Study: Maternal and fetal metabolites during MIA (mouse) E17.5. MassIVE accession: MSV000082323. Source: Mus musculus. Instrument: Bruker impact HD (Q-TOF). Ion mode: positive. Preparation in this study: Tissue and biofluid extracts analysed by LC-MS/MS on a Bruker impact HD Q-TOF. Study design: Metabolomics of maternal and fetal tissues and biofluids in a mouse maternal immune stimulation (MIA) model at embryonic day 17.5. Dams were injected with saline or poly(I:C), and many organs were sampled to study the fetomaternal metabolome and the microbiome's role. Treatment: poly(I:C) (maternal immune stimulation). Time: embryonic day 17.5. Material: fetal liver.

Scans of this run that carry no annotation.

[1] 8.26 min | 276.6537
81.0678:43
86.0991:32
95.0848:58
107.0866:30
109.0993:33
111.0445:42
124.9998:80
125.1006:26
127.1423:36
131.0051:36
133.1038:45
136.9339:37
161.0978:28
162.9503:49
171.9482:36
172.9497:28
181.9664:29
184.0737:100
185.0788:42
198.9677:57
208.0069:29
209.1587:57
212.9733:34
216.9816:49
217.0819:20
218.9910:17
228.9825:21
232.9503:29
237.9932:32
246.9888:20
255.9994:32
256.0248:18
257.2287:26
270.2437:21

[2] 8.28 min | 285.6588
85.1004:23
118.9183:41
124.9977:18
130.9994:27
143.1220:21
148.1138:100
149.1044:26
152.0563:31
154.9402:19
162.9510:23
180.9562:43
182.9554:18
184.0730:73
192.9616:47
205.7608:44
210.9721:23
216.9785:68
228.9773:37
240.0990:17
240.1725:18
244.0252:21
244.9987:29
254.9917:18
267.7616:27
268.1475:26
273.0036:34
276.0317:21
276.8130:19
277.1534:88
281.1154:19
284.1363:19

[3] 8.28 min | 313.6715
97.0293:3
112.9862:4
118.9190:5
125.0013:5
131.0009:3
154.9400:3
158.0389:8
160.0372:4
161.8837:4
167.0471:5
169.0177:4
169.0480:6
180.9553:6
180.9958:4
184.0761:26
198.9717:4
215.0176:4
216.9873:5
254.9956:3
256.0013:4
267.8568:4
276.9120:3
277.1520:37
278.8625:4
284.1827:4
286.1590:9
288.1616:4
296.0521:4
299.2055:5
313.6723:100

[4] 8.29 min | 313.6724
85.1015:5
86.0941:5
104.1021:4
112.9926:6
118.9186:4
136.9311:9
149.0138:10
158.0435:4
162.9499:6
164.0824:4
167.0208:5
167.0381:4
172.9565:5
184.0219:4
184.0751:20
185.0771:6
192.9609:3
216.9824:8
228.9742:5
239.0417:4
240.1002:11
248.1153:4
249.1375:4
268.1500:4
270.7319:4
277.1555:17
286.1633:4
287.1266:4
297.0592:4
297.6731:4
312.0511:3
313.6740:100

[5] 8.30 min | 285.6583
95.0918:24
106.0891:13
112.9933:33
118.9192:15
125.0007:11
136.9312:15
148.1129:38
149.0142:18
153.0005:10
161.0992:15
163.0105:17
167.1415:11
172.9505:9
184.0784:28
195.1388:18
210.9625:7
228.0009:13
240.0954:16
240.2496:12
244.2765:18
246.9738:14
254.1516:19
256.0058:18
262.7145:20
263.0827:8
272.0145:8
276.8710:26
277.1534:100
283.9813:10

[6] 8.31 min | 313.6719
104.1120:6
118.9222:11
149.0604:14
150.0395:7
154.9387:7
158.0991:5
172.9521:6
174.0230:7
178.0464:6
184.0754:35
198.9249:8
207.0018:5
211.0520:6
228.9415:6
228.9757:6
243.0221:6
254.9950:7
267.9645:6
268.1483:15
272.1716:5
276.8871:12
277.1511:17
286.1612:14
298.6792:6
307.1734:5
310.0125:5
313.6707:100

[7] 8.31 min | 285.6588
85.0999:31
104.1049:36
112.9939:28
118.0677:26
121.1026:20
136.9322:21
148.1122:100
149.0152:24
158.0377:19
162.9457:78
177.0905:30
177.1276:28
184.0738:21
184.9470:19
188.1181:33
192.9556:27
192.9939:21
216.9874:21
226.0113:23
243.1346:28
244.0281:43
267.1325:29
268.1461:31
268.3075:19
270.2359:27
274.0559:41
276.8064:48
276.8940:48
277.1565:24

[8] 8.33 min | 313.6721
81.0055:9
85.1054:13
97.1031:8
104.1083:16
109.1000:9
131.0036:8
137.0224:7
142.0196:7
148.0375:14
148.9310:8
149.0151:13
149.0618:18
161.1369:7
165.0204:7
173.1264:7
184.0774:21
210.9603:8
227.1919:8
232.9697:7
236.2353:8
239.0398:13
267.8249:9
268.1638:12
269.0205:7
277.0870:11
277.1593:32
286.2572:11
298.1640:9
299.2026:20
305.1588:8
313.6739:100

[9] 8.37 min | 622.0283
127.1117:2
149.9545:2
168.9266:3
184.0721:8
185.0752:4
229.9822:2
242.2873:2
245.9441:3
274.9413:4
288.9353:2
289.9387:4
312.1267:2
313.2817:3
329.3145:2
331.9514:3
363.2864:3
393.9750:3
404.0428:2
415.9688:3
441.2350:2
455.9886:4
459.2502:3
477.9835:3
499.2650:3
539.6435:2
539.9693:2
540.0119:5
543.3361:3
557.2817:3
590.3464:3
618.3796:2
619.2958:3
619.3659:24
620.3390:5
620.3732:11
622.0283:100

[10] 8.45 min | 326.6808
104.1051:11
130.9991:17
148.0327:10
149.0077:9
159.1113:9
162.9075:14
162.9472:12
167.0090:9
169.0438:11
180.9577:17
181.0283:12
184.0655:23
193.1225:12
195.9725:11
206.1288:11
211.0788:15
216.9742:10
222.0903:10
226.0697:12
226.2536:10
228.9829:14
229.0579:10
241.0307:9
252.7368:14
260.1215:10
273.0082:10
275.8673:9
280.7758:14
281.1613:26
290.1613:100
290.6821:18
296.0628:17
297.1222:11
301.1353:15
301.1724:19
326.6789:54

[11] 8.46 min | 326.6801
83.0839:20
98.9724:9
104.1056:17
119.0223:11
119.0824:9
130.9996:9
131.0872:9
136.9292:21
158.0482:15
167.0236:9
167.0495:13
172.9554:9
180.9595:15
184.0714:44
185.0779:10
197.0612:9
208.0102:9
216.9474:12
225.1218:9
228.9772:16
240.0987:22
253.1868:10
281.1629:43
282.3129:9
285.1609:10
290.1612:100
296.0596:15
302.7509:10
321.1886:9
326.6801:50

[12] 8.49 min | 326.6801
109.0995:5
112.9894:7
118.9184:8
123.1131:6
125.0000:13
139.1109:7
147.1092:8
158.0280:5
175.1519:5
180.9585:8
184.0771:11
190.0179:5
195.1421:7
198.9712:5
210.9745:5
236.9859:6
240.1033:7
246.9863:6
270.1089:5
270.1763:5
280.7991:5
281.1614:25
281.7134:5
290.0601:4
290.1615:100
292.1671:5
295.7487:5
301.1666:8
302.1780:6
306.0763:4
310.2763:7
321.2133:5
326.6793:26

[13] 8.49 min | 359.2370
76.0413:7
82.0233:18
84.0415:8
85.1051:13
104.9994:12
111.0425:9
125.0004:12
130.0517:9
135.1200:9
145.0609:8
145.1016:9
163.0155:10
163.0651:9
167.0454:14
171.1102:8
184.0774:14
190.0065:11
202.0395:12
217.0531:12
221.2310:9
256.2120:31
271.0388:8
281.1648:9
290.1600:15
296.2421:31
322.2661:10
341.1961:11
341.2325:7
342.2068:14
342.2454:61
343.2831:13
353.2374:9
356.2903:7
357.2219:16
357.3703:10
359.2365:100

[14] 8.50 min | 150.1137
138.0250:13
150.1152:100

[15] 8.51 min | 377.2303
79.0546:3
87.1009:2
99.0259:2
105.0723:2
107.0842:3
109.0647:3
109.1021:2
118.0753:3
123.0985:3
124.9980:6
132.0078:4
135.0811:3
137.1331:2
155.1012:2
167.0893:2
180.1398:2
184.0742:71
185.0757:5
186.0762:3
216.9808:2
249.1006:2
254.1775:4
258.0916:2
271.1663:2
309.2146:2
313.1918:3
313.2747:4
314.1582:3
325.2380:3
334.9144:2
349.8229:4
352.0435:2
354.2284:2
368.7087:3
373.2006:2
377.2305:100

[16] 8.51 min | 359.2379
82.0666:13
95.0400:11
109.0969:14
116.0557:13
121.0534:9
130.0462:12
135.1136:12
162.1095:11
163.1468:11
166.0772:15
186.1464:10
191.0445:21
198.2216:38
210.2233:9
214.1738:10
227.0931:12
230.9680:11
233.1402:11
250.2630:10
256.2203:34
257.2067:16
270.2315:11
271.2263:11
289.3141:14
297.2335:10
320.6779:11
339.2189:11
342.1878:15
342.2597:35
343.0143:12
343.2417:27
344.2557:14
357.1966:9
357.2757:10
357.7236:11
359.2392:100

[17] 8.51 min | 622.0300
104.1116:5
124.9996:3
140.0702:3
169.0258:4
184.0742:17
185.9468:3
227.9292:3
242.2845:4
243.9423:3
245.9340:3
246.9268:4
247.9323:8
252.9839:3
265.2591:4
271.1088:4
289.9482:6
313.2749:5
331.9535:3
405.9828:3
413.9763:4
415.9738:4
455.9656:3
475.9911:6
477.9947:4
520.1467:3
539.4285:3
540.0058:5
557.8201:3
558.0189:4
566.0178:4
570.2754:3
573.3703:4
618.3802:4
619.3719:7
620.3627:6
622.0274:100

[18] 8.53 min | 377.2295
80.0500:2
81.0697:2
85.0125:2
86.0961:4
97.0115:2
99.0786:2
104.1029:2
109.0965:3
119.0902:3
124.9993:3
149.0620:2
158.0520:3
174.1302:3
184.0743:49
209.9263:3
219.0620:2
226.0691:2
228.1615:3
258.2131:2
265.0033:2
274.1205:2
299.0712:2
331.1633:2
343.2231:2
345.6647:4
354.2257:2
355.1437:2
355.2531:2
358.1520:2
361.1507:3
366.1925:2
370.2361:2
370.9956:2
375.2629:3
375.7030:2
377.2291:100

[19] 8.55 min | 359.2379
81.0719:14
88.0151:10
99.0242:10
112.0402:11
116.0514:8
129.0589:8
144.0093:12
148.9750:8
165.0884:8
169.1816:7
177.0347:9
184.9914:14
198.2222:12
200.0185:7
222.2275:7
226.0998:12
237.1717:10
248.0006:10
250.2543:7
254.1900:11
256.2207:56
270.9974:8
284.2076:8
294.0813:10
296.2087:7
296.2459:8
303.0340:7
304.9846:10
311.2101:7
320.2577:7
323.2704:8
342.2473:28
343.2473:13
344.2421:12
351.7762:8
359.2374:100

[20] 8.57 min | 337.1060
137.0629:8
155.0770:8
156.0762:7
158.9366:7
177.0036:8
178.0819:6
203.0209:7
208.0022:13
236.0487:6
243.1339:6
261.0149:7
284.9938:7
296.0460:6
306.9142:4
326.8741:5
335.2205:10
337.1056:100

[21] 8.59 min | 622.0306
86.0940:6
104.1088:2
166.0856:2
173.0952:2
180.9818:3
182.0172:3
184.0749:20
191.9715:3
195.1204:3
207.9837:4
217.1609:3
226.9843:4
245.9408:5
275.8035:3
288.9368:3
290.9311:4
341.3245:3
373.9655:3
382.2659:3
395.9725:3
402.2140:4
441.4418:3
455.9919:3
493.0291:3
526.2500:3
537.1696:3
539.9683:4
540.0129:6
541.9919:3
558.0189:5
559.2636:3
563.1488:3
564.5151:4
596.2154:3
619.3755:3
622.0325:100

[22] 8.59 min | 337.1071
127.0429:8
155.1819:7
166.0511:5
169.0215:13
172.9548:9
195.0320:9
212.8593:8
239.1911:10
241.1675:15
263.0052:11
270.9612:8
287.9964:15
311.0456:10
312.3007:10
316.8667:10
319.2057:9
329.1749:10
337.1052:100

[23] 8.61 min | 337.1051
116.0321:7
129.0733:7
131.0870:4
143.1067:8
148.0713:10
149.0120:5
156.0816:17
184.0724:5
186.1717:5
193.0814:15
213.0302:4
233.1345:7
251.9559:12
271.0421:3
279.1510:4
294.2379:6
303.9449:5
306.9215:3
323.2292:7
331.2181:5
337.1031:100

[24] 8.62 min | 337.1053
125.0004:8
130.9997:10
172.9663:5
173.0308:8
220.9960:5
221.1281:8
225.0192:7
240.0919:13
249.1784:7
259.0406:5
259.7568:12
299.0888:11
301.2061:7
325.1411:6
337.1093:100

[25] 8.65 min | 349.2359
119.0878:10
130.9969:8
132.0021:5
167.0211:5
184.0731:18
221.2358:6
237.0854:3
243.0332:7
246.9846:6
247.1109:6
282.1138:4
286.2964:5
287.7508:8
289.1271:10
300.7931:9
303.6726:8
304.9684:13
339.2252:4
347.2170:6
347.2535:5
347.3412:6
349.2388:100

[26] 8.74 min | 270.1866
144.0864:6
149.0136:5
155.0736:6
156.0819:6
168.0781:14
172.1112:26
173.1121:6
174.1043:6
177.0090:13
184.1084:23
185.1169:8
186.1269:11
191.8862:4
195.0164:16
198.1280:6
200.1089:7
200.1404:19
201.1536:7
208.0455:4
211.1438:8
212.1453:6
213.1247:6
214.1607:11
225.0037:8
226.1212:7
229.0151:6
242.1947:47
243.1903:18
244.2634:10
245.0434:5
246.9562:4
249.1022:8
254.2487:4
268.3028:5
270.1883:100

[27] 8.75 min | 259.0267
81.0691:20
130.9984:39
137.0529:21
149.0120:100
164.9269:11
166.9771:27
167.0231:9
167.0547:24
184.9888:36
202.9848:17
203.0024:34
207.9865:13
217.0648:16
218.9347:20
219.0657:17
223.0517:63
225.1395:17
241.0583:12
249.2686:26
257.0984:19
257.2753:27
257.3063:27

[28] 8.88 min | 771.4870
180.0654:1
184.0748:12
185.0737:2
199.0973:2
203.1772:1
220.0370:1
227.1355:1
240.1023:1
268.2718:1
277.1262:1
333.1994:1
341.3048:2
419.2292:1
421.2752:1
479.2466:3
490.1744:1
507.3204:2
511.3546:1
524.3510:1
627.5078:2
627.5505:2
628.5242:2
640.2888:1
665.3001:1
676.3162:1
680.8553:2
725.3624:1
750.4045:1
761.5789:1
767.5045:1
767.5504:2
768.3815:1
768.5528:3
769.3697:1
769.5668:2
771.4860:100

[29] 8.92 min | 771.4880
85.0293:1
91.8867:1
156.0707:1
184.0739:1
199.0929:1
215.0960:1
268.9517:1
287.1411:1
331.1703:1
341.3012:1
419.2257:1
435.1314:1
506.3834:1
523.2643:1
627.5315:2
628.5364:1
685.3776:4
685.7708:1
686.3809:2
767.5387:1
768.5349:3
769.2845:1
769.5578:1
771.4882:100

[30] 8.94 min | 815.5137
133.0836:1
184.0741:6
185.0753:1
230.1108:1
247.2016:1
270.9531:1
287.1474:1
291.2367:1
331.1593:1
341.3068:1
474.2902:1
504.3470:1
511.5273:1
531.3060:1
555.3656:1
627.5358:2
729.4046:2
730.4112:1
811.5604:3
812.3704:1
812.5845:3
813.5480:1
815.5154:100

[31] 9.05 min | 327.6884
85.1006:10
98.9847:8
112.9901:13
131.0030:11
136.1715:10
139.1138:9
149.0194:9
166.0616:9
167.0184:8
167.0378:10
175.0082:10
184.0768:45
189.0522:12
192.9569:16
196.9846:8
210.9714:15
228.9800:16
229.9847:14
240.0359:10
255.0065:17
258.0448:9
281.2465:8
282.1651:15
282.7088:16
291.1687:28
298.0410:10
299.6755:46
300.1781:11
318.6786:15
327.6841:100

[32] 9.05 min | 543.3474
86.0951:4
89.0595:4
104.1072:74
105.1090:3
142.0975:3
144.1050:3
146.9813:9
164.9917:3
184.0748:11
195.0040:3
198.9688:5
240.1012:3
246.9907:3
282.2796:3
291.2303:3
311.2946:6
341.3080:16
342.3119:6
373.1966:3
443.2524:4
447.2929:5
453.2444:3
461.2391:2
477.2287:3
487.2050:3
487.2802:95
488.2841:11
489.2759:3
506.2943:4
506.3617:9
508.3880:3
513.8149:4
524.3644:4
529.3783:8
541.3347:5
543.3458:100

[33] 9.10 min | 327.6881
83.0827:7
112.9929:9
124.1164:8
148.9303:8
150.0181:7
171.0209:9
180.9577:9
184.0730:39
187.1114:8
192.9437:7
198.9679:19
213.0897:10
236.0905:7
246.9961:7
269.1925:8
273.0013:8
285.0820:8
286.2741:9
288.0627:8
291.1696:62
299.6749:30
300.1806:18
304.9835:8
307.2195:8
308.6845:8
310.3202:20
311.2722:12
311.3171:8
311.6855:10
314.0750:6
327.6872:100

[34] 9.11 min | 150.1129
131.0448:5
132.1079:11
138.9460:8
146.0301:9
146.9993:12
150.1145:100

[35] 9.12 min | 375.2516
113.1354:6
121.0999:6
131.0020:7
161.1306:6
180.9582:5
184.0715:7
186.0267:10
204.0140:8
212.2253:6
215.1437:7
219.1775:7
234.1489:11
241.1017:6
257.1869:6
268.9716:5
270.2117:11
271.2418:7
271.2852:7
283.0312:7
283.2640:7
285.1072:6
290.6797:13
317.1607:6
327.1569:9
327.6806:13
328.2021:7
331.2096:5
341.1371:6
341.2975:5
343.1457:9
348.1969:5
354.2890:7
356.2606:6
361.1641:8
373.2448:13
375.2508:100

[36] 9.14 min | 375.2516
117.0730:13
125.0034:5
128.1516:6
131.0003:7
133.0838:14
138.0915:10
184.0544:11
196.1112:5
208.0519:7
239.2417:9
255.2174:9
296.0662:6
298.1132:13
298.9686:9
301.1390:11
303.0157:24
303.2403:9
317.1900:10
327.6849:12
330.8720:13
341.3491:9
341.9487:8
345.8403:6
354.0054:8
355.2761:11
356.3409:7
363.6959:17
373.2658:10
375.2534:100

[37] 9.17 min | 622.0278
113.0127:2
119.0899:2
166.0134:2
166.0680:3
184.0731:16
204.9995:3
226.2268:2
242.9418:4
243.9234:3
243.9459:3
245.9341:3
247.0063:2
248.9736:4
267.9456:2
274.9337:2
285.9334:2
289.9468:3
291.9475:4
331.9574:3
337.2093:4
393.9670:3
435.9835:3
443.2530:3
458.0543:3
475.9963:3
501.9718:3
540.0062:6
541.0018:3
549.3085:2
558.0159:4
558.3276:3
574.8881:4
578.3875:3
619.3687:7
619.7233:2
622.0313:100

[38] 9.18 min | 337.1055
83.0847:13
137.0985:5
148.0485:6
184.0686:8
245.2141:5
249.1841:5
262.9093:3
263.2290:9
271.9853:7
277.9362:7
289.1479:10
291.2755:7
296.3369:7
309.1617:4
335.1449:5
335.2180:4
337.1058:100

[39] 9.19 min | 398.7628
86.0915:20
105.0686:17
109.1037:15
118.9217:14
121.1025:14
125.0020:30
129.0525:14
133.0599:23
135.0771:15
158.0018:14
163.0187:27
166.0645:22
184.0736:22
189.0430:13
213.1356:14
284.2623:18
289.0965:17
313.2026:15
319.2021:14
320.1998:14
331.1884:14
331.2205:61
337.1742:16
337.2083:100
338.2045:18
339.2253:89
341.2562:14
349.2305:19
351.1124:31
355.2163:32
357.2255:27
358.2340:30
379.2811:13
393.9371:25
396.2611:14
397.1677:18

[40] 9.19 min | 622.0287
135.1155:3
184.0732:25
207.9533:3
236.9553:3
250.9151:3
254.9258:3
274.9406:3
288.9105:3
308.2863:3
339.2158:5
350.1562:3
361.1711:4
393.9808:8
413.9818:3
415.9684:7
437.0730:4
455.2818:3
456.0098:3
459.7656:3
476.0032:5
477.9855:5
479.3401:4
480.0154:3
491.2175:3
520.8627:3
540.0078:5
543.2478:3
546.3407:3
555.3584:3
558.0049:3
558.0312:3
567.0460:6
574.8448:4
575.0240:3
619.3906:5
622.0298:100
